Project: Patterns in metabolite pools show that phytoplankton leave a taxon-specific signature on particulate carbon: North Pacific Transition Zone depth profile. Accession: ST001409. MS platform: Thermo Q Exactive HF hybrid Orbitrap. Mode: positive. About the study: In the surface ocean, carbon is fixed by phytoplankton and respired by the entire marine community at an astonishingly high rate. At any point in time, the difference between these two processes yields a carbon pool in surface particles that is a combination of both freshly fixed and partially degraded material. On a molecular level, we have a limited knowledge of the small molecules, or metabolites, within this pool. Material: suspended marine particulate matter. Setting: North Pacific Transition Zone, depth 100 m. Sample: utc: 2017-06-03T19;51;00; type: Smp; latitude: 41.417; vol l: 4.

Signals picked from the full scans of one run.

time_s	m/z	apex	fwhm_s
312	145.979	1.5e5	48
312	400.992	1.3e5	38
312	357.968	1.2e5	32
312	187.004	9.0e4	113
312	223.896	6.6e4	26
312	114.128	5.0e4	252
312	170.092	5.0e4	25
312	331.202	4.9e4	95
312	218.129	3.7e4	167
312	180.159	3.4e4	33
313	73.077	5.2e4	190
314	595.059	5.5e4	5
314	105.074	4.1e4	131
314	383.971	3.4e4	8
314	90.055	3.3e4	47
314	177.102	3.1e4	11
314	240.123	2.8e4	8
314	233.140	2.7e4	5
315	312.909	8.7e4	42
315	183.113	4.1e4	4
315	135.092	3.2e4	10
316	386.977	4.8e4	32
316	185.165	3.9e4	17
316	460.881	3.7e4	20
316	382.201	3.4e4	11
317	370.234	8.0e4	196
317	244.133	4.8e4	84
317	126.055	4.6e4	173
317	194.093	4.0e4	11
317	353.353	3.5e4	17
317	176.093	3.0e4	9
317	165.077	4.8e4	27
317	136.022	3.6e4	30
317	301.176	3.5e4	16
317	218.104	3.0e4	7
318	204.113	4.1e4	132
318	150.091	3.6e4	66
318	249.123	3.3e4	6
318	174.113	3.1e4	6
319	221.096	1.2e5	17
319	208.108	4.6e4	91
319	158.081	3.8e4	32
319	188.128	2.9e4	8
322	107.967	5.5e4	13
322	210.124	3.1e4	9
323	404.032	5.3e4	11
323	63.058	3.3e4	17
324	741.230	6.2e4	19
324	593.699	3.8e4	18
324	176.035	3.5e4	12
325	365.207	1.5e5	308
325	487.654	9.2e4	18
325	318.170	5.1e4	69
325	332.186	4.7e4	98
325	370.821	4.5e4	13
325	227.531	3.9e4	26
325	280.121	3.7e4	23
325	139.988	3.1e4	8
325	98.080	2.6e4	8
326	319.055	1.6e5	16
326	213.094	1.3e5	30
326	281.888	7.9e4	89
326	365.141	4.2e4	11
326	136.076	4.2e4	18
326	115.051	3.8e4	155
326	166.117	3.8e4	26
326	299.161	3.8e4	12
326	381.238	3.6e4	11
326	165.139	3.2e4	17
326	251.985	3.0e4	14
327	615.120	5.9e4	13
327	176.118	5.0e4	128
327	280.170	3.4e4	7
327	283.165	3.2e4	16
327	327.337	3.1e4	11
327	161.096	3.0e4	21
327	240.124	2.9e4	8
328	177.077	3.5e4	137
328	106.065	2.9e4	10
328	313.044	4.7e4	6
328	189.002	4.5e4	42
328	106.053	4.0e4	30
328	184.108	3.7e4	6
328	177.102	3.5e4	8
328	274.274	3.5e4	52
328	100.051	3.3e4	5
328	113.084	3.3e4	9
329	240.171	3.5e4	14
330	91.030	5.8e4	146
330	173.129	3.6e4	17
330	366.823	3.6e4	24
330	239.149	2.8e4	8
331	197.122	5.5e4	17
331	119.061	5.2e4	26
331	166.109	4.8e4	97
331	140.107	3.0e4	14
332	593.198	6.4e4	21
332	165.077	5.0e4	18
332	288.144	3.9e4	111
332	168.088	3.4e4	21
332	199.049	3.4e4	118
332	167.101	2.9e4	6
333	199.181	6.7e4	54
333	173.092	2.4e4	6
334	353.352	3.5e4	13
334	254.140	3.1e4	11
335	177.102	2.7e4	6
336	174.022	7.3e4	17
336	219.124	5.0e4	176
336	108.056	3.6e4	6
336	176.093	2.8e4	24
336	242.158	2.8e4	5
336	143.154	2.7e4	8
336	158.097	2.4e4	15
337	139.052	5.5e4	18
337	117.103	3.6e4	20
337	121.076	2.8e4	6
337	350.612	2.8e4	8
337	498.147	2.6e4	5
338	93.045	3.2e4	24
339	141.139	3.4e4	6
339	100.051	3.1e4	16
339	209.103	2.5e4	5
339	158.118	6.7e4	47
339	488.843	3.7e4	33
339	225.123	3.2e4	40
339	107.050	3.1e4	16
339	203.129	3.0e4	13
339	178.986	3.0e4	12
339	169.108	2.7e4	9
340	386.977	3.8e4	19
340	255.207	2.6e4	6
341	133.076	3.4e4	26
341	156.113	2.8e4	7
342	301.176	3.3e4	26
342	164.107	3.0e4	16
343	308.197	2.6e4	5
344	180.096	9.1e4	26
344	220.119	3.4e4	10
344	416.987	3.0e4	8
344	381.239	2.7e4	11
345	134.090	1.3e5	25
345	133.084	7.3e4	26
345	153.139	4.3e4	240
345	138.091	3.4e4	14
345	119.126	3.2e4	7
345	436.154	2.8e4	15
345	156.138	2.5e4	12
346	140.107	3.1e4	5
347	98.080	3.3e4	20
347	141.139	3.2e4	10
347	370.820	3.2e4	6
347	533.800	2.6e4	7
348	182.109	7.1e4	24
348	111.075	3.9e4	15
348	240.123	3.3e4	28
348	223.896	2.6e4	11
350	242.284	3.6e4	45
350	149.931	3.4e4	7
351	188.128	4.5e4	33
351	328.202	3.7e4	13
351	203.129	3.2e4	11
351	102.055	2.8e4	5
351	297.160	5.2e4	61
351	717.127	3.7e4	53
351	193.002	3.5e4	26
351	226.180	3.5e4	17
351	194.104	3.2e4	6
352	135.097	1.1e5	28
352	506.040	4.9e4	76
352	183.113	3.6e4	63
352	318.170	3.3e4	23
352	484.058	3.2e4	17
352	136.022	2.9e4	12
353	593.198	4.1e4	7
353	249.185	3.6e4	26
353	256.264	2.9e4	9
353	359.966	2.8e4	15
354	151.087	1.2e5	492
354	401.248	1.0e5	303
354	238.119	3.5e4	14
354	158.081	3.3e4	13
354	336.147	3.3e4	15
354	416.987	3.2e4	5
355	182.105	3.6e4	24
356	262.144	3.4e4	21
356	144.077	3.4e4	13
356	152.107	2.9e4	8
357	244.133	4.4e4	64
357	184.108	3.2e4	26
357	149.107	3.0e4	5
358	547.816	2.8e4	15
359	218.139	5.3e4	36
359	167.101	3.6e4	9
359	487.654	3.5e4	14
359	147.931	3.5e4	5
359	249.123	3.3e4	22
359	382.201	3.0e4	14
359	130.061	2.5e4	7
360	189.002	3.5e4	22
